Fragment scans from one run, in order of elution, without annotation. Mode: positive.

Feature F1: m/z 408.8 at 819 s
strong (>30%): 195.3 89.1 196.3 133.2
medium (5-30%): 277.5 90.2 134.2 81.2 109.2 239.4 107.2 121.2 83.2
weak (<5%): 71.2 95.2 117.2 146.9 392.7

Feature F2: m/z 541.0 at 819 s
strong (>30%): 327.5 133.2 89.1
medium (5-30%): 328.5 177.3 541.0 130.2 283.5
weak (<5%): 221.4 239.4 134.2 90.2 173.5 524.9

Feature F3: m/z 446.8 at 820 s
strong (>30%): 415.7 305.6 337.6 333.6 199.3 203.3 173.5 121.2 369.7 315.5 365.6 217.4 245.4 171.3 95.2
medium (5-30%): 189.3 135.3 416.7

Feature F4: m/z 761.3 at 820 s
strong (>30%): 547.9 133.2 761.3 89.1 177.3 548.9
medium (5-30%): 221.4 87.1 265.4 131.2 175.3 173.5 134.2 146.8
weak (<5%): 441.7 322.9 147.8 130.2

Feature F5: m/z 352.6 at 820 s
strong (>30%): 352.6 338.5
medium (5-30%): 292.5 242.5 173.5 310.5 111.2 240.5 352.7 89.1 335.6 195.3 339.6 133.2
weak (<5%): 293.5 95.2 81.2 153.0

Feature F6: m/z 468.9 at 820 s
strong (>30%): 89.1 284.5 283.5 133.2 173.5
medium (5-30%): 177.3 134.2 95.2 109.2 403.7 173.5 90.2 452.8 429.7 69.1 97.2 83.2 137.3

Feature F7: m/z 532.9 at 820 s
strong (>30%): 533.0 285.5 165.3 229.4 109.2 235.4 151.2 95.2 97.2
medium (5-30%): 119.2 341.6 197.3 173.5 532.9 121.2 135.3 163.3 123.2

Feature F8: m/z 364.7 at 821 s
strong (>30%): 151.2 89.1
medium (5-30%): 73.1 133.2 117.2 85.2 71.2 333.6 130.2 173.5
weak (<5%): 333.6 152.3 107.2 95.2 109.2 319.6 179.3

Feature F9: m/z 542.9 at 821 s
strong (>30%): 89.1 133.2 329.5 328.5 327.5
medium (5-30%): 134.2 543.0 177.3 90.2 178.3 330.5 109.2 173.5 469.5 135.2 91.2 123.2 101.2

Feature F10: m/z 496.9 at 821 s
strong (>30%): 283.5 89.1 133.2
medium (5-30%): 284.5 177.3 496.9 130.2
weak (<5%): 195.3 239.4 134.2 479.9 90.2

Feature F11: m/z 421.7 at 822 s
strong (>30%): 421.7 87.1
medium (5-30%): 195.3 173.5 89.1 133.2 239.4
weak (<5%): 421.7 173.3 95.1 95.2 81.2 169.3 109.2 209.3 93.2 67.1 149.2

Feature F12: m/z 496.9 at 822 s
strong (>30%): 283.5 89.1 133.2
medium (5-30%): 177.3 284.5 496.9
weak (<5%): 479.9 239.4 195.3

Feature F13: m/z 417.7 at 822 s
strong (>30%): 201.3 401.6 336.6 417.7 129.2 111.2 354.6
medium (5-30%): 183.3 368.7 149.2 308.6 147.2 199.3 109.2 123.2 95.2 101.2 185.3

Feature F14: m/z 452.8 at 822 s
strong (>30%): 239.4 89.1 133.2
medium (5-30%): 240.4 177.3
weak (<5%): 151.2 130.2 195.3 435.8

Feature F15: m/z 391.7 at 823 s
strong (>30%): 89.1 195.3 196.3 133.2 87.1 173.5
medium (5-30%): 151.2 361.6 90.2 134.2 109.2 145.2 305.5 177.3 95.2 71.2 213.4
weak (<5%): 322.7

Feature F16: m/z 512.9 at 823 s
strong (>30%): 327.5 133.2 89.1
medium (5-30%): 177.3 328.5 173.5 512.9 283.5 130.2 495.9
weak (<5%): 239.4 134.2 221.4 90.2 95.2 101.2 512.8 87.1

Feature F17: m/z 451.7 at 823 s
strong (>30%): 239.4 89.1 133.2
medium (5-30%): 451.8 177.3
weak (<5%): 151.2 195.3 435.8

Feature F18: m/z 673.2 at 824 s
strong (>30%): 89.1 133.2 459.7 673.2 177.3
medium (5-30%): 460.7 130.2 87.1 221.4 173.5 134.2
weak (<5%): 371.6 283.5 415.7 327.5 239.4 131.2 656.1

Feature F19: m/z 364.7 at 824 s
strong (>30%): 151.2 89.1
medium (5-30%): 133.2 152.3 130.2
weak (<5%): 107.2 224.4 90.2 173.5 71.2 117.2

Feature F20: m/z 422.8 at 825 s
strong (>30%): 87.1
medium (5-30%): 195.3 89.1 422.7 133.2 173.5 109.2
weak (<5%): 88.1 71.2 95.2 405.7 81.2 341.5 85.2 173.5 163.3 177.3 123.2

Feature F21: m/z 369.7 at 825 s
strong (>30%): 369.7 369.6
medium (5-30%): 369.8
weak (<5%): 324.6 369.8 369.6 173.5 109.2 95.2 81.2 177.3 146.9 146.8 149.3 308.6 364.6 90.1 111.6

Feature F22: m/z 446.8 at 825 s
strong (>30%): 217.4 259.4 415.7 139.2 203.3 245.4 231.4 121.2
medium (5-30%): 273.5 163.3 125.2 181.3 97.2 429.7 189.3 81.2 416.7 135.3

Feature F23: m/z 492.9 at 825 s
strong (>30%): 257.4
medium (5-30%): 173.5 492.8 201.3 492.9 331.5 258.4 163.2 157.2 327.6 343.5 229.4 109.2 135.3 461.8 243.4 97.2 95.2

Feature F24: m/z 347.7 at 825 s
strong (>30%): 89.1 151.2
medium (5-30%): 133.2 113.2 347.6 347.6 173.5 130.2 146.9 152.3
weak (<5%): 121.2 85.2 107.2 347.6 81.2 146.9 69.1 71.2

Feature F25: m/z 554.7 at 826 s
strong (>30%): 355.4 371.5 223.3 356.4 299.4 285.3 372.5
medium (5-30%): 114.2 225.3 300.4 224.3 91.1 373.5 286.3 73.1 297.4 264.4 359.4

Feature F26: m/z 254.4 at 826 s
strong (>30%): 198.3 254.4
medium (5-30%): 173.5 91.1
weak (<5%): 254.4 156.2 173.5 125.2 176.2 120.6 70.7 166.0 108.2 63.5

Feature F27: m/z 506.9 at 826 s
strong (>30%): 215.3 355.6 506.9 303.5
medium (5-30%): 171.3 356.6 506.9 81.2 109.2 216.3 201.3 173.5 146.8 85.2 259.4 304.5 141.5 457.8

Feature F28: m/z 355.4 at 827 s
strong (>30%): 355.6
medium (5-30%): 355.6 173.5 81.2 173.5 309.2 355.7 109.2 135.2 95.2 91.1 84.4 189.2 121.2 280.0 83.1 203.4 280.0

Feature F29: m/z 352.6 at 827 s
strong (>30%): 352.6 338.5 292.5
medium (5-30%): 339.6 310.5 173.5 293.5 89.1
weak (<5%): 335.6 262.4 352.5 352.6 195.3 311.5 277.5 210.3 167.2 75.9

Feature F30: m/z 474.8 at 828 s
strong (>30%): 185.3 357.6 153.2 412.5 271.5 125.2 199.3 173.5 97.2 199.4 157.2 123.2 213.4 315.5 109.2 257.4
medium (5-30%): 146.8 445.8

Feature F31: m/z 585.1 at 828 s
strong (>30%): 89.1 371.6 133.2 585.1
medium (5-30%): 177.3 372.6 130.2 134.2 283.5 221.4 327.5
weak (<5%): 87.1 568.0 90.2 173.5 239.4 569.0

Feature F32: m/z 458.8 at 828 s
strong (>30%): 458.8 109.2
medium (5-30%): 409.7 95.2 391.7 217.4 123.2 363.7 359.7 81.2 83.2 97.2 308.6 69.1 373.7 377.7 137.3 151.3

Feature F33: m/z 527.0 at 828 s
strong (>30%): 327.5 133.2 89.1
medium (5-30%): 328.5 177.3 527.0 173.5 130.2 283.5 509.9 239.4 134.2
weak (<5%): 90.2 510.9 221.4

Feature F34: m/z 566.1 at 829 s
strong (>30%): 282.6 310.6 566.1 309.6 299.6 327.7 281.6
medium (5-30%): 283.6 311.6 173.5 565.9 328.7 300.6
weak (<5%): 566.0 548.1 135.3 129.4 109.2

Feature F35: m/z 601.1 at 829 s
strong (>30%): 89.1 133.2 415.7 601.1 177.3
medium (5-30%): 416.7 560.1 371.6 161.3 121.2 109.2 309.6 87.1 134.2 584.0 146.8 561.1 283.5

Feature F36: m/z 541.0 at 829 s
strong (>30%): 327.5 133.2 89.1
medium (5-30%): 328.5 177.3 541.0 130.2 283.5
weak (<5%): 134.2 523.9 239.4 221.4 90.2 524.9 173.5 178.3 87.1 195.3

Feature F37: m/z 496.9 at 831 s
strong (>30%): 89.1 284.5 283.5 133.2
medium (5-30%): 134.2 177.3 285.5 90.2 178.3 130.2 480.9 195.3 173.5 239.4
weak (<5%): 240.4 196.3 87.1 481.9

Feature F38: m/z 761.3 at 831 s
strong (>30%): 173.5 761.3 89.1 133.2 547.9 177.3
medium (5-30%): 285.6 566.6 369.4 419.9 345.9 283.6 187.9 509.6 171.2 301.1 199.3 240.8

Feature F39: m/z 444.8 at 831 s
strong (>30%): 395.7 349.7 363.6 201.3 377.7 345.6 95.2
medium (5-30%): 81.2 109.2 335.6 396.7 215.4 427.8 229.4 137.3 123.2 367.7 359.7

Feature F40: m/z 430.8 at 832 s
strong (>30%): 349.6 381.7 335.6 331.6 95.2 367.6 303.6 81.2 109.2 321.6
medium (5-30%): 363.6 121.2 382.7 67.1 269.4 97.2 293.5 350.6

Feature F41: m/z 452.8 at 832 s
strong (>30%): 239.4 89.1 133.2
medium (5-30%): 240.4 177.3
weak (<5%): 151.2 130.2 435.8 195.3 134.2

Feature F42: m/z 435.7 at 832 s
strong (>30%): 435.7 89.1 239.4
medium (5-30%): 133.2 269.5 195.3
weak (<5%): 87.1 177.3 435.8 173.5 109.2 146.8 71.2 121.2 81.2 201.3 135.3 151.2

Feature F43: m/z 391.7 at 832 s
strong (>30%): 195.3 89.1 133.2
medium (5-30%): 151.2 213.4 87.1 130.2 177.3 196.3 107.2 173.5 391.7 149.2 143.2
weak (<5%): 71.2 391.7 173.5 157.3

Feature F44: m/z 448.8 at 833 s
strong (>30%): 257.4
medium (5-30%): 287.5 258.4 243.4 135.3 229.4
weak (<5%): 231.4 153.3 173.5 448.8 157.2 341.6 313.5 288.5 319.5 107.2 83.2

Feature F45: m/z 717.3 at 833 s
strong (>30%): 89.1 133.2 717.3 503.8 173.5
medium (5-30%): 700.2 177.3 504.8 701.2 87.1 117.2 285.6 85.2 243.2 221.4 409.0 365.5 379.2

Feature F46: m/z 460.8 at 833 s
strong (>30%): 171.3 173.5 227.4 215.3 259.4 81.2
medium (5-30%): 147.3 183.3 165.3 83.2 69.1 427.7 71.2 95.2 89.1 151.2 109.2 431.7

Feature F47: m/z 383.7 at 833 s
strong (>30%): 343.5 338.7 333.6
medium (5-30%): 128.2 95.2 383.7 69.1 173.5 83.2 305.6 334.6 81.2 121.2 319.6 67.1 146.9 282.6 135.3

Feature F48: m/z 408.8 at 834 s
strong (>30%): 195.3 89.1
medium (5-30%): 133.2 196.3 151.2 177.3
weak (<5%): 130.2 107.2 391.7

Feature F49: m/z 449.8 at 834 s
strong (>30%): 449.8
medium (5-30%): 241.5
weak (<5%): 449.8 258.4 141.3 244.4 173.5 109.2 71.2 257.4 113.2 243.4 95.2 255.5 157.2 173.5 139.2 121.2

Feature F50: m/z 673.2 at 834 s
strong (>30%): 89.1 133.2 673.2 459.7
medium (5-30%): 177.3 656.1 130.2 657.2 87.1 85.2 460.7 173.5 221.4 117.2 329.6 131.2 173.5
weak (<5%): 83.2

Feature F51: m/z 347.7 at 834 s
strong (>30%): 89.1 151.2 71.2 85.2
medium (5-30%): 103.2 133.2 173.5 69.1 87.2 113.2 173.5 97.2 95.2 130.2 347.6 347.6
weak (<5%): 139.9 135.1

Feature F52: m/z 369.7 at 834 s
strong (>30%): 369.7
medium (5-30%): 369.8
weak (<5%): 324.6 173.5 369.6 369.8 146.9 146.8 118.4 308.6 323.3 216.2 136.9 113.7 199.3 162.0 146.8

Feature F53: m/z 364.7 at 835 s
strong (>30%): 151.2 89.1
medium (5-30%): 133.2 71.2 130.2 152.3
weak (<5%): 85.2 332.6 107.2 90.2 271.5

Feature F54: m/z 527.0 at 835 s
strong (>30%): 133.2 89.1 327.5 328.5
medium (5-30%): 177.3 134.2 329.5 90.2 479.8 130.2 461.8 178.3 401.7 433.8 95.2 511.9 173.5 109.2

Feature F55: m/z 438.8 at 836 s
strong (>30%): 239.4 89.1 133.2
medium (5-30%): 240.4 177.3 421.8
weak (<5%): 151.2 173.5 195.3 130.2

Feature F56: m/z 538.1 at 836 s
strong (>30%): 282.6 299.6 281.6 538.1
medium (5-30%): 283.6 300.6 537.9
weak (<5%): 173.5 537.9

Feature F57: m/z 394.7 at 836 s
strong (>30%): 195.3 89.1
medium (5-30%): 133.2 196.3 362.6 151.2 177.3
weak (<5%): 377.7 107.2 334.6 278.5 363.6 345.6 71.2

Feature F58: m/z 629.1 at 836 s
strong (>30%): 89.1 133.2 629.1 415.7 612.1 177.3
medium (5-30%): 613.1 416.7 173.5 130.2 85.2 285.6 221.4 87.1 117.2 329.6
weak (<5%): 629.0 134.2

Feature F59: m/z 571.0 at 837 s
strong (>30%): 371.6 89.1 133.2
medium (5-30%): 571.0 177.3 372.6 173.5 134.2 327.5
weak (<5%): 283.5 173.5 87.1 130.2 554.0 555.0 221.4 90.2 131.2

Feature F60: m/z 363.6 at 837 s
strong (>30%): 151.2 89.1 331.6
medium (5-30%): 303.6 133.2 332.6 173.5 363.6 130.2 163.3 195.3 135.3
weak (<5%): 109.2 304.6 95.2 133.2

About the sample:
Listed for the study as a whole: Synechococcus, environmental samples
Mass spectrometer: Orbitrap ID-X
Method: Orbitrap ID-X, positive mode, MS2
Extract: PPL solid-phase extraction
Material: marine dissolved organic matter
Dataset: DOM Interlab-LCMS 2021 - lab13
Repository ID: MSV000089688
